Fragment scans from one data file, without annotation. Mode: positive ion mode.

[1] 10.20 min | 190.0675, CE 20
#m/z	RelativeIntensity [%]
117.0387	2.0
126.0440	8.1
139.0517	35.2
146.0414	3.0
148.0570	3.1
152.0596	8.5
161.0648	100.0
168.0545	11.4
190.0676	60.7

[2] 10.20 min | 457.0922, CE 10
#m/z	RelativeIntensity [%]
135.0437	0.7
387.1227	0.7
413.1024	1.2
457.0919	100.0

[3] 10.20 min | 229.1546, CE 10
#m/z	RelativeIntensity [%]
211.1327	0.6
229.1547	100.0

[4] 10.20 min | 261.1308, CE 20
#m/z	RelativeIntensity [%]
261.1312	100.0

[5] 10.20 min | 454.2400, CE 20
#m/z	RelativeIntensity [%]
114.0664	100.0

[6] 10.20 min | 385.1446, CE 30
#m/z	RelativeIntensity [%]
209.0795	0.8
209.1156	2.2
209.1282	0.9
283.1129	0.9
345.1521	0.7
385.1446	100.0

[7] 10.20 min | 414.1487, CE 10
#m/z	RelativeIntensity [%]
269.0746	0.9
390.9795	0.6
414.1484	100.0

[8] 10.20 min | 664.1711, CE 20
#m/z	RelativeIntensity [%]
288.0643	2.8
289.0632	4.5
316.0594	15.8
317.0574	100.0
334.0705	2.3
335.0682	10.7
360.0490	8.2
361.0472	51.1
576.1899	3.7

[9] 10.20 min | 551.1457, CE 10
#m/z	RelativeIntensity [%]
342.0762	5.9
360.0870	1.5
533.2086	0.5
551.1454	100.0

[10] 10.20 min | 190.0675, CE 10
#m/z	RelativeIntensity [%]
139.0517	1.5
152.0596	0.8
161.0649	7.4
168.0544	0.9
190.0676	100.0

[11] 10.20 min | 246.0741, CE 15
#m/z	RelativeIntensity [%]
163.0026	1.2
163.9628	1.0
181.9733	1.3
223.0277	0.7
228.1018	1.2
228.1233	2.0
229.1056	0.8
246.0740	100.0

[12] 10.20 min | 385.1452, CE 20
#m/z	RelativeIntensity [%]
209.0798	2.2
209.1152	4.2
209.1282	1.3
385.1452	100.0

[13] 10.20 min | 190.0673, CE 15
#m/z	RelativeIntensity [%]
117.0386	1.1
126.0438	2.4
139.0516	14.5
146.0413	1.2
152.0595	5.3
161.0647	52.1
168.0543	6.4
190.0674	100.0

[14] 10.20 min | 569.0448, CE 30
#m/z	RelativeIntensity [%]
254.0924	33.0
268.1076	3.8
334.0493	9.6
336.0955	18.4
337.1033	66.6
368.0675	100.0
448.0245	17.1
489.0874	10.4

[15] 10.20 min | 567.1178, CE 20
#m/z	RelativeIntensity [%]
313.0509	4.5
314.0593	100.0
315.0440	4.3
323.0702	4.5
332.0698	84.0
358.0491	81.5
358.0747	2.2
391.1022	2.3
462.1126	3.8
479.1390	7.2
523.1293	6.9

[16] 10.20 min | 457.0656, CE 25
#m/z	RelativeIntensity [%]
129.0546	11.6
221.0810	2.4
235.0282	16.1
253.0385	100.0
263.0918	7.6
271.0492	39.9
281.0326	6.1
281.1025	17.0
281.1365	4.3
295.0492	88.2
299.0916	13.9
313.0597	13.1
323.0443	31.9
341.0543	2.6
351.0392	26.2
369.0498	2.7

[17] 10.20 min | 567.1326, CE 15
#m/z	RelativeIntensity [%]
391.1002	100.0
567.1329	13.6

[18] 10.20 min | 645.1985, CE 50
#m/z	RelativeIntensity [%]
130.0653	7.3
142.0177	9.7
160.0282	11.3
169.0285	7.3
187.0392	2.9
216.0332	2.4
227.0494	8.3
231.0439	5.7
245.0598	24.9
253.0650	2.8
257.0598	20.6
263.0704	6.1
269.0595	2.1
271.0755	13.4
275.0704	4.7
281.0599	27.3
289.0858	2.3
298.0862	38.1
299.0704	100.0
316.0967	6.9
317.0810	17.9

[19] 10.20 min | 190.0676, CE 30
#m/z	RelativeIntensity [%]
56.9650	4.7
71.0493	4.6
91.0231	2.7
100.0282	2.4
104.0309	3.9
113.0361	12.5
117.0387	6.2
119.0018	5.1
126.0440	47.8
133.0175	2.9
135.0492	2.6
137.0123	2.9
139.0518	87.7
146.0414	5.3
148.0571	11.5
151.0279	2.6
152.0596	4.2
161.0649	100.0
163.0280	11.9
168.0545	6.6
177.0437	3.0
181.0385	4.4
190.0677	3.4

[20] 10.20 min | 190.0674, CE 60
#m/z	RelativeIntensity [%]
56.9649	100.0
69.0099	3.5
70.9806	6.2
74.9755	3.2
82.0177	5.0
88.9912	4.1
91.0230	6.2
98.9755	2.8
100.9912	10.7
104.0308	4.1
113.0360	2.2
115.9702	4.2
116.9860	2.3
119.0017	25.9
133.0174	2.9
137.0123	7.1
143.0016	2.1
145.0172	3.2
161.0122	2.2
163.0280	9.3

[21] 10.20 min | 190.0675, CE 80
#m/z	RelativeIntensity [%]
56.9649	100.0
70.9806	3.6
74.9755	2.9
88.9912	2.9
115.9701	3.7
119.0017	4.7
137.0120	2.7

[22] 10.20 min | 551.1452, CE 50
#m/z	RelativeIntensity [%]
116.0019	2.3
124.1120	2.6
130.0652	5.7
135.0440	2.1
142.0177	10.2
160.0282	11.4
169.0285	7.8
187.0389	3.5
200.0230	3.7
204.0332	2.9
216.0334	5.0
227.0494	10.8
230.0487	4.3
231.0441	2.8
245.0598	35.9
257.0598	40.6
263.0703	9.8
271.0756	9.2
275.0703	10.4
281.0598	39.3
287.0701	3.1
298.0865	6.2
299.0704	100.0
317.0814	10.6

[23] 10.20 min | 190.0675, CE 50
#m/z	RelativeIntensity [%]
56.9650	100.0
70.9806	5.3
71.0494	6.0
74.9755	4.5
82.0178	7.9
88.9912	4.5
91.0230	23.0
98.9754	3.2
100.0284	15.2
100.9912	18.7
104.0309	17.8
113.0361	34.9
115.9701	8.6
116.9663	3.5
117.0387	8.3
119.0018	54.4
126.0439	40.7
133.0174	9.7
137.0124	23.3
139.0517	16.4
143.0018	4.6
145.0175	8.0
150.9915	3.6
151.0279	5.8
161.0122	5.3
163.0280	52.0
177.0436	2.8
181.0386	13.6

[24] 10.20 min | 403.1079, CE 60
#m/z	RelativeIntensity [%]
62.0600	2.3
70.0652	2.3
73.0284	3.3
80.9451	5.7
84.0807	2.1
98.9557	8.3
103.0388	2.5
116.9664	57.2
130.0656	4.6
130.9819	12.5
135.0440	3.0
138.9872	6.2
139.9819	2.6
140.9660	4.1
142.9819	100.0
144.9973	2.0
148.0755	2.1
154.9821	5.8
156.9976	38.9
160.9924	4.3
168.9976	36.4
171.0131	3.3
183.0131	4.6
187.0082	56.5
213.0237	18.1
227.0597	2.5

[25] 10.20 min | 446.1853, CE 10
#m/z	RelativeIntensity [%]
270.0179	2.2
270.1526	7.9
386.0219	1.6
446.1839	100.0

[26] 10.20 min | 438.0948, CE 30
#m/z	RelativeIntensity [%]
262.1076	4.8
262.1440	2.2
276.0417	100.0
438.0941	8.4

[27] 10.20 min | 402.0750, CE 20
#m/z	RelativeIntensity [%]
116.0707	2.5
135.0443	2.6
254.0402	2.7
274.0515	5.5
289.0636	6.7
298.0870	7.8
299.0711	5.4
317.0575	100.0
335.0682	7.3
342.0763	10.6
360.0877	4.4
361.0531	4.3

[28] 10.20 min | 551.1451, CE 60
#m/z	RelativeIntensity [%]
56.9650	16.9
97.9913	8.7
116.0021	11.5
128.0019	6.7
130.0652	15.9
142.0177	42.7
152.0018	8.6
160.0281	51.6
169.0285	8.2
170.0125	12.1
186.0226	9.8
188.0232	10.0
200.0231	14.0
204.0334	25.3
216.0331	28.8
222.0438	7.6
227.0490	21.9
230.0489	18.5
231.0441	8.1
245.0598	74.3
257.0598	97.1
263.0704	22.8
271.0754	17.2
275.0704	23.3
281.0597	80.5
289.0498	7.5
299.0702	100.0
317.0810	8.5

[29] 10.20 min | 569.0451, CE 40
#m/z	RelativeIntensity [%]
135.0556	7.9
177.0547	2.5
236.0350	2.5
239.1059	5.6
254.0928	82.7
268.1084	16.2
285.0567	2.0
309.0853	2.8
334.0498	12.7
335.0885	4.6
336.0960	60.9
337.1037	60.7
368.0680	100.0
448.0256	3.2

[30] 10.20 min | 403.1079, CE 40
#m/z	RelativeIntensity [%]
62.0600	2.2
73.0284	4.0
89.0598	4.0
103.0392	4.0
116.9663	4.1
130.0652	2.3
130.9816	3.3
135.0439	3.2
142.9819	27.3
156.9976	16.8
168.9976	21.0
183.0132	7.6
187.0081	100.0
201.0239	7.8
210.0236	2.0
213.0237	94.7
227.0029	3.6
227.0389	2.2
227.0598	8.4
227.1252	2.9
239.0390	3.4
257.0498	25.9
271.0293	8.6
283.0656	8.4
300.0731	2.8
301.0769	9.3
327.0913	5.3
345.1021	2.9

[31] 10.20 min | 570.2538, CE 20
#m/z	RelativeIntensity [%]
267.1318	14.7
317.0573	4.4
326.1114	100.0
361.0474	3.7

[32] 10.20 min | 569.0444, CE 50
#m/z	RelativeIntensity [%]
135.0550	9.5
148.0628	2.7
224.0814	3.2
227.0816	4.4
234.0195	4.0
238.0970	4.0
239.1052	15.2
252.0764	6.0
254.0922	100.0
255.0956	2.5
268.1079	23.8
285.0562	6.4
308.1004	11.6
309.0845	6.5
310.0918	4.6
322.0797	3.2
334.0482	2.8
335.0871	6.1
336.0953	72.9
337.1025	16.9
368.0674	42.5

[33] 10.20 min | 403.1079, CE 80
#m/z	RelativeIntensity [%]
56.9650	3.7
63.9424	3.1
80.9453	12.2
98.9558	12.0
116.9663	100.0
130.0654	3.9
130.9819	12.3
138.9871	2.9
139.9825	3.0
142.9820	37.9
154.9820	3.9
156.9977	17.8
168.9977	6.8
187.0082	3.7

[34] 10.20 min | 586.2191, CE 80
#m/z	RelativeIntensity [%]
56.9649	83.9
97.9915	24.3
109.9914	7.6
116.0021	33.3
124.0072	11.3
128.0020	15.3
130.0652	21.2
134.0126	25.6
142.0177	81.3
152.0022	8.0
160.0282	100.0
170.0126	11.8
172.0646	8.4
178.0392	8.6
188.0382	7.7
190.0751	19.3
198.0803	7.2
204.0334	19.8
206.0491	12.0
216.0335	20.1
216.0908	17.1
227.0493	9.5
230.0495	8.2
231.0446	8.7
243.0443	10.4
245.0598	15.5
257.0598	18.9
281.0602	10.9

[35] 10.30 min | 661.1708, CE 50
#m/z	RelativeIntensity [%]
70.0651	3.0
130.0653	100.0
155.9743	8.1
157.9900	14.8
173.0011	3.5
173.9848	2.7
200.9958	4.3
201.9951	13.2
204.0108	13.9
229.0055	6.1
243.0220	7.2
245.0372	14.7
247.0165	96.2
261.0323	7.4
269.0371	19.1
271.0527	5.6
273.0322	96.4
285.0321	7.4
287.0480	24.4
289.0270	3.6
296.0487	3.7
299.0698	4.1
312.0432	27.0
313.0273	3.5
314.0587	36.1
315.0431	5.3
330.0541	4.3
332.0696	7.0

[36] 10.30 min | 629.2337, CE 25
#m/z	RelativeIntensity [%]
309.0849	3.5
326.1114	100.0

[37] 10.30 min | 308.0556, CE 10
#m/z	RelativeIntensity [%]
51.0706	2.0
108.0580	1.8
135.0439	5.6
135.9003	1.7
165.0015	2.0
223.0519	2.1
248.0234	6.6
248.1232	2.6
264.0300	3.5
264.0657	7.0
264.0893	3.3
266.0336	46.5
267.1309	4.9
282.0754	4.7
282.0995	10.0
284.0443	25.9
290.1054	3.4
308.0553	100.0

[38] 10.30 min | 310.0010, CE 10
#m/z	RelativeIntensity [%]
135.0441	100.0
192.0649	2.4
269.0093	11.5
269.0586	2.9
287.0203	4.7
310.0014	39.2

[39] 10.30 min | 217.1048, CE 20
#m/z	RelativeIntensity [%]
217.1049	100.0

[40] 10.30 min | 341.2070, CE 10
#m/z	RelativeIntensity [%]
165.0886	0.5
277.0491	0.8
295.0593	0.5
299.0801	0.8
300.0755	2.3
317.8755	0.5
318.0855	5.0
319.0604	1.9
341.2070	100.0

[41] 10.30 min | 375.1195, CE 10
#m/z	RelativeIntensity [%]
82.9918	4.1
90.0003	2.6
102.8877	2.1
122.8396	2.2
149.8569	3.8
156.0726	4.2
188.7719	3.8
199.0872	82.8
199.1330	4.2
259.2314	3.4
274.3282	3.7
306.0214	3.7
313.0514	6.1
333.9842	8.8
334.0363	4.1
334.0624	4.6
334.9811	3.9
375.1197	100.0

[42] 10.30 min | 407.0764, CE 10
#m/z	RelativeIntensity [%]
54.9790	6.5
74.9769	5.7
92.8779	3.2
104.1311	6.6
231.0629	12.3
268.0502	6.8
269.0983	5.6
278.0341	18.9
296.0448	18.7
306.0293	48.2
324.0395	100.0
338.0555	8.4
366.0494	44.7
382.8433	5.6
384.0608	68.6
402.0714	47.9

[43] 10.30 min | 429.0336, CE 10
#m/z	RelativeIntensity [%]
73.9321	4.1
97.8862	4.9
109.9672	4.5
111.1388	2.3
133.0341	2.8
161.8978	4.3
178.2274	9.0
184.9469	4.6
192.9088	2.5
253.1073	9.4
253.1419	14.2
254.0090	11.6
271.0120	23.0
281.2701	4.8
284.1873	4.8
313.0226	25.1
325.0222	12.2
338.9997	4.6
341.0173	7.0
349.2584	4.5
367.0338	5.0
377.3943	4.7
383.0298	5.7
385.0853	5.2
429.0341	100.0

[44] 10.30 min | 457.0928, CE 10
#m/z	RelativeIntensity [%]
72.9198	3.3
83.9946	1.6
112.9660	2.2
117.0851	5.7
121.8433	2.9
124.1044	2.9
160.9843	2.0
192.9742	1.7
228.9189	2.6
281.1016	3.9
357.3335	2.7
403.1499	2.6
409.7673	3.0
413.1016	4.7
457.0926	100.0

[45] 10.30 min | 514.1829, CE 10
#m/z	RelativeIntensity [%]
59.0365	2.2
96.8847	1.6
113.0724	2.2
116.0707	1.1
166.9178	1.9
216.2594	1.9
218.9599	2.0
236.7464	1.2
281.9377	1.9
338.1504	3.6
368.8461	2.2
368.8741	1.9
394.0859	2.2
410.1462	1.8
479.2154	1.8
492.8151	2.0
514.1826	100.0

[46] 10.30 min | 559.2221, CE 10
#m/z	RelativeIntensity [%]
56.9648	1.8
58.9889	1.4
130.0243	2.8
232.0068	2.7
255.1747	9.7
261.2570	2.1
269.2944	3.0
281.8178	3.0
295.3322	2.9
301.1805	53.3
313.2293	2.8
319.1910	32.4
365.1781	20.5
383.1888	3.7
385.7050	2.9
388.1916	3.1
459.2005	3.7
516.2213	2.9
559.2222	100.0

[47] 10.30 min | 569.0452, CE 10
#m/z	RelativeIntensity [%]
86.9156	2.4
178.2256	5.7
188.2327	2.9
251.8551	2.4
266.9445	2.5
328.9702	2.5
360.0489	15.0
406.1395	2.4
448.0262	4.4
476.2233	2.5
489.0883	100.0
506.4197	2.2
517.5451	3.1
538.2271	2.3
550.8132	2.5
569.0482	16.7

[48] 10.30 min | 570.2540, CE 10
#m/z	RelativeIntensity [%]
72.0322	2.6
80.9443	2.8
132.9598	2.3
178.2265	7.6
242.0865	2.8
267.1318	13.0
302.1736	2.8
326.1112	100.0
331.7360	3.3
333.7552	2.9
430.7740	2.8
446.7605	2.8
455.1777	2.5
461.4840	3.0
500.8642	3.1
515.9873	3.1
549.5944	2.8
551.3831	2.6
551.4766	2.4

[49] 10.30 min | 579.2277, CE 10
#m/z	RelativeIntensity [%]
62.0654	1.7
86.0587	2.3
97.0924	1.3
146.8428	1.9
154.8368	2.0
187.0114	2.3
490.4099	2.3
506.7770	2.7
537.4742	2.1
545.5445	2.3
579.2275	100.0

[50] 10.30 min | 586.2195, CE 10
#m/z	RelativeIntensity [%]
77.8830	4.8
79.0792	4.5
220.8142	4.3
296.0449	4.8
300.9847	4.3
326.1108	19.8
388.3883	4.4
396.1911	4.5
405.4845	4.0
448.4185	4.4
514.0139	4.3
552.3860	4.7
586.2186	100.0

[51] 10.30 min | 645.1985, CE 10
#m/z	RelativeIntensity [%]
51.0248	2.3
185.0749	3.5
326.1116	7.2
332.7438	4.7
338.9706	4.9
358.3524	4.4
532.9268	4.3
602.7449	4.6
645.1978	100.0

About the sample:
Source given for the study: Homo sapiens
Project: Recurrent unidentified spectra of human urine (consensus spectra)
